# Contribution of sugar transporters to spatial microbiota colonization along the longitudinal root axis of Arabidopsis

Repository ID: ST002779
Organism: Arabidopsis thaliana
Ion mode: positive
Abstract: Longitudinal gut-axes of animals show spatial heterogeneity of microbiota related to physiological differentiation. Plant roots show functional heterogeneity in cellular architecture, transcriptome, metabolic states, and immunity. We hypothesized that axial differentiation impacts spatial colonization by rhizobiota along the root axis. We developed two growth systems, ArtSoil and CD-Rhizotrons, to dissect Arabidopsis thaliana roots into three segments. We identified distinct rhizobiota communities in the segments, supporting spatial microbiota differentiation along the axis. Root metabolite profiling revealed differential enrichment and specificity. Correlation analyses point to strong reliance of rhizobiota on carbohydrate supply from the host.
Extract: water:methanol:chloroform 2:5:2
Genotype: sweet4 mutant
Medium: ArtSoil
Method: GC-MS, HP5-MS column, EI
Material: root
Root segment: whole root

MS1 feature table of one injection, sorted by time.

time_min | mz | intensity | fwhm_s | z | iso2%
13.04 | 171.0 | 4.4e3 | 2 | - | -
13.04 | 317.1 | 3.7e3 | 1 | 1 | -
13.04 | 177.0 | 2.4e3 | 2 | - | -
13.04 | 261.1 | 2.7e3 | 2 | - | -
13.04 | 260.1 | 6.4e3 | 2 | - | -
13.06 | 242.2 | 8.1e3 | 2 | - | -
13.07 | 222.0 | 3.0e3 | 1 | - | -
13.08 | 221.1 | 1.1e4 | 2 | - | -
13.08 | 207.0 | 5.7e3 | 2 | - | -
13.08 | 295.1 | 4.5e3 | 2 | - | -
13.08 | 281.0 | 3.2e3 | 2 | - | -
13.08 | 319.1 | 3.2e3 | 1 | 1 | 14
13.09 | 191.0 | 4.7e3 | 2 | - | -
13.09 | 157.0 | 3.9e3 | 5 | - | -
13.09 | 173.0 | 2.7e3 | 2 | - | -
13.10 | 217.1 | 7.8e3 | 2 | - | -
13.13 | 197.1 | 5.8e3 | 6 | 1 | -
13.13 | 212.1 | 3.3e3 | 4 | - | -
13.18 | 416.2 | 5.1e3 | 2 | 1 | 26
13.18 | 313.1 | 2.6e3 | 1 | - | -
13.20 | 430.2 | 2.7e3 | 1 | 1 | 21
13.23 | 299.1 | 4.3e3 | 2 | 1 | -
13.25 | 304.1 | 2.8e3 | 2 | - | -
13.25 | 72.1 | 5.5e3 | 3 | - | -
13.25 | 113.0 | 4.4e3 | 3 | - | -
13.25 | 230.1 | 4.4e3 | 2 | - | -
13.25 | 139.0 | 3.4e3 | 2 | - | -
13.25 | 211.1 | 2.7e3 | 2 | - | -
13.25 | 202.1 | 2.2e3 | 2 | - | -
13.26 | 243.1 | 1.9e4 | 2 | 1 | 23
13.26 | 130.0 | 1.8e4 | 3 | - | -
13.26 | 131.0 | 1.7e4 | 3 | - | -
13.26 | 157.0 | 1.4e4 | 2 | - | -
13.26 | 229.1 | 1.3e4 | 2 | - | -
13.26 | 190.0 | 1.3e4 | 2 | - | -
13.26 | 216.1 | 8.3e3 | 2 | - | -
13.26 | 318.2 | 8.0e3 | 2 | - | -
13.26 | 126.0 | 7.2e3 | 3 | - | -
13.26 | 306.1 | 6.8e3 | 2 | - | -
13.26 | 291.1 | 5.9e3 | 2 | - | -
13.26 | 188.1 | 5.5e3 | 2 | - | -
13.26 | 115.0 | 4.3e3 | 3 | - | -
13.26 | 344.1 | 3.9e3 | 2 | - | -
13.26 | 132.0 | 3.9e3 | 3 | - | -
13.26 | 114.0 | 3.6e3 | 3 | - | -
13.26 | 177.0 | 3.5e3 | 2 | - | -
13.26 | 158.0 | 3.4e3 | 2 | - | -
13.26 | 135.0 | 3.1e3 | 2 | - | -
13.26 | 163.0 | 3.1e3 | 2 | - | -
13.26 | 423.2 | 3.0e3 | 2 | - | -
13.26 | 231.1 | 2.9e3 | 2 | - | -
13.26 | 395.1 | 2.8e3 | 2 | 1 | -
13.26 | 345.1 | 2.7e3 | 2 | - | -
13.26 | 329.1 | 2.6e3 | 2 | - | -
13.26 | 159.0 | 2.6e3 | 2 | - | -
13.26 | 201.0 | 2.5e3 | 3 | - | -
13.26 | 292.1 | 2.4e3 | 2 | - | -
13.26 | 271.1 | 2.3e3 | 2 | - | -
13.26 | 301.1 | 2.3e3 | 2 | - | -
13.26 | 332.2 | 2.0e4 | 2 | 1 | 19
13.26 | 221.1 | 7.7e3 | 2 | 1 | 13
13.26 | 278.1 | 7.3e3 | 2 | - | -
13.26 | 422.2 | 6.0e3 | 2 | - | -
13.26 | 143.0 | 5.2e3 | 3 | - | -
13.26 | 305.1 | 5.1e3 | 2 | - | -
13.26 | 160.0 | 4.6e3 | 3 | - | -
13.26 | 279.1 | 4.2e3 | 2 | 1 | -
13.26 | 161.0 | 3.9e3 | 2 | - | -
13.26 | 145.0 | 3.8e3 | 2 | - | -
13.26 | 88.0 | 2.9e3 | 2 | - | -
13.26 | 170.0 | 2.3e3 | 3 | - | -
13.26 | 140.0 | 2.2e3 | 2 | - | -
13.26 | 127.0 | 1.7e4 | 3 | - | -
13.26 | 116.0 | 8.9e3 | 3 | - | -
13.26 | 175.1 | 6.2e3 | 3 | - | -
13.26 | 142.0 | 3.5e3 | 3 | - | -
13.26 | 87.0 | 2.8e3 | 3 | - | -
13.26 | 144.0 | 2.5e3 | 2 | - | -
13.27 | 102.0 | 1.2e4 | 2 | - | -
13.27 | 154.1 | 9.0e3 | 2 | - | -
13.27 | 89.0 | 8.5e3 | 3 | - | -
13.27 | 100.0 | 7.4e3 | 3 | - | -
13.27 | 91.0 | 3.6e3 | 3 | - | -
13.27 | 63.0 | 3.3e3 | 2 | - | -
13.27 | 76.0 | 8.3e3 | 3 | - | -
13.27 | 93.0 | 3.8e3 | 3 | - | -
13.27 | 153.0 | 3.6e3 | 3 | - | -
13.27 | 99.0 | 2.7e3 | 3 | - | -
13.27 | 90.0 | 2.2e3 | 3 | - | -
13.27 | 185.0 | 4.1e3 | 2 | - | -
13.27 | 200.1 | 2.6e3 | 3 | - | -
13.28 | 174.1 | 1.6e4 | 2 | - | -
13.28 | 262.1 | 2.2e3 | 2 | - | -
13.30 | 257.1 | 6.0e3 | 2 | 1 | 18
13.37 | 271.2 | 3.2e3 | 2 | - | -
13.39 | 295.0 | 3.9e3 | 2 | 1 | -
13.39 | 305.1 | 3.2e3 | 2 | - | -
13.41 | 229.0 | 2.7e3 | 2 | - | -
13.42 | 217.1 | 1.2e4 | 3 | 1 | 14
13.42 | 394.2 | 4.3e3 | 2 | 1 | 20
13.42 | 333.1 | 3.1e3 | 2 | - | -
13.42 | 189.0 | 2.9e3 | 3 | - | -
13.42 | 205.1 | 1.2e4 | 2 | 1 | -
13.42 | 101.0 | 4.4e3 | 3 | - | -
13.42 | 319.1 | 2.6e3 | 2 | - | -
13.43 | 116.1 | 1.2e4 | 2 | - | -
13.43 | 161.1 | 5.8e3 | 2 | - | -
13.43 | 88.0 | 2.3e3 | 2 | - | -
13.44 | 98.0 | 2.2e3 | 2 | - | -
13.48 | 259.1 | 1.8e4 | 2 | 1 | 11
13.48 | 231.1 | 9.5e3 | 2 | - | -
13.48 | 97.0 | 3.0e3 | 3 | - | -
13.49 | 349.2 | 1.5e4 | 2 | 1 | 15
13.49 | 159.1 | 3.8e3 | 3 | 1 | -
13.49 | 187.0 | 3.4e3 | 3 | - | -
13.49 | 173.0 | 5.3e3 | 3 | - | -
13.51 | 243.1 | 2.0e4 | 2 | - | -
13.51 | 171.0 | 1.8e4 | 2 | - | -
13.51 | 186.1 | 7.4e3 | 2 | - | -
13.51 | 172.0 | 4.1e3 | 2 | - | -
13.51 | 294.1 | 6.3e3 | 2 | 1 | 9
13.52 | 307.1 | 1.6e4 | 2 | 1 | 14
13.52 | 293.1 | 1.1e4 | 2 | - | -
13.52 | 305.1 | 6.8e3 | 2 | - | -
13.52 | 277.1 | 4.3e3 | 2 | - | -
13.52 | 394.2 | 1.8e4 | 2 | 1 | 22
13.52 | 319.1 | 1.7e4 | 2 | 1 | 17
13.52 | 117.0 | 1.6e4 | 3 | - | -
13.52 | 189.0 | 1.4e4 | 2 | - | -
13.52 | 191.0 | 9.7e3 | 3 | - | -
13.52 | 393.1 | 6.6e3 | 2 | - | -
13.52 | 306.1 | 4.5e3 | 2 | - | -
13.52 | 322.1 | 4.1e3 | 2 | 1 | 17
13.52 | 421.1 | 2.8e3 | 2 | 1 | -
13.52 | 192.0 | 2.6e3 | 2 | - | -
13.52 | 379.2 | 2.4e3 | 2 | 1 | 20
13.52 | 511.2 | 4.4e3 | 2 | 1 | 28
13.53 | 266.0 | 2.7e3 | 2 | - | -
13.53 | 314.1 | 4.5e3 | 2 | - | -
13.53 | 389.1 | 3.6e3 | 1 | 1 | 15
13.53 | 225.0 | 3.6e3 | 2 | - | -
13.53 | 285.0 | 3.6e3 | 2 | - | -
13.53 | 342.1 | 2.3e3 | 2 | - | -
13.53 | 298.1 | 2.2e3 | 2 | - | -
13.53 | 315.1 | 2.0e4 | 1 | 1 | -
13.53 | 445.2 | 1.4e4 | 2 | 1 | 20
13.53 | 370.1 | 1.3e4 | 1 | 1 | 16
13.53 | 211.0 | 1.1e4 | 3 | - | -
13.53 | 387.1 | 7.8e3 | 2 | 1 | -
13.53 | 256.0 | 7.4e3 | 1 | - | -
13.53 | 328.1 | 5.7e3 | 1 | - | -
13.53 | 373.1 | 5.5e3 | 1 | 1 | 18
13.53 | 341.1 | 5.4e3 | 3 | - | -
13.53 | 241.0 | 4.4e3 | 4 | - | -
13.55 | 87.0 | 3.8e3 | 4 | - | -
13.56 | 98.0 | 5.5e3 | 2 | - | -
13.56 | 212.0 | 3.3e3 | 3 | - | -
13.56 | 304.1 | 2.5e3 | 2 | - | -
13.56 | 72.1 | 1.8e4 | 2 | - | -
13.56 | 146.1 | 1.6e4 | 2 | - | -
13.56 | 83.1 | 1.4e4 | 2 | - | -
13.56 | 140.0 | 1.4e4 | 2 | - | -
13.56 | 344.2 | 1.3e4 | 2 | - | -
13.56 | 173.1 | 1.3e4 | 2 | - | -
13.56 | 172.0 | 1.1e4 | 2 | - | -
13.56 | 144.0 | 1.1e4 | 2 | - | -
13.56 | 154.1 | 1.1e4 | 2 | - | -
13.56 | 84.0 | 1.1e4 | 2 | - | -
13.56 | 134.0 | 9.1e3 | 3 | - | -
13.56 | 102.0 | 7.7e3 | 2 | - | -
13.56 | 61.0 | 7.2e3 | 2 | 1 | 14
13.56 | 86.0 | 6.5e3 | 2 | - | -
13.56 | 202.1 | 6.3e3 | 2 | - | -
13.56 | 183.1 | 6.2e3 | 2 | - | -
13.56 | 85.1 | 5.7e3 | 2 | - | -
13.56 | 200.0 | 5.2e3 | 2 | - | -
13.56 | 141.1 | 4.9e3 | 2 | - | -
13.56 | 70.0 | 4.5e3 | 2 | - | -
13.56 | 71.1 | 3.9e3 | 3 | - | -
13.56 | 160.0 | 3.6e3 | 2 | - | -
13.56 | 162.1 | 3.1e3 | 2 | - | -
13.56 | 222.1 | 2.9e3 | 2 | - | -
13.56 | 240.0 | 2.7e3 | 2 | - | -
13.56 | 187.0 | 2.6e3 | 2 | - | -
13.56 | 186.0 | 2.5e3 | 2 | - | -
13.56 | 244.1 | 1.8e4 | 2 | - | -
13.56 | 228.1 | 1.7e4 | 2 | - | -
13.56 | 272.1 | 1.6e4 | 2 | - | -
13.56 | 101.0 | 1.4e4 | 4 | - | -
13.56 | 258.1 | 1.4e4 | 2 | - | -
13.56 | 113.1 | 1.3e4 | 2 | - | -
13.56 | 112.0 | 1.1e4 | 2 | - | -
13.56 | 221.1 | 1.0e4 | 2 | - | -
13.56 | 291.1 | 9.5e3 | 2 | - | -
13.56 | 174.0 | 6.8e3 | 2 | - | -
13.56 | 167.0 | 5.5e3 | 2 | - | -
13.56 | 259.1 | 5.5e3 | 2 | - | -
13.56 | 214.0 | 5.5e3 | 2 | - | -
13.56 | 135.0 | 5.4e3 | 2 | - | -
13.56 | 213.1 | 4.8e3 | 2 | - | -
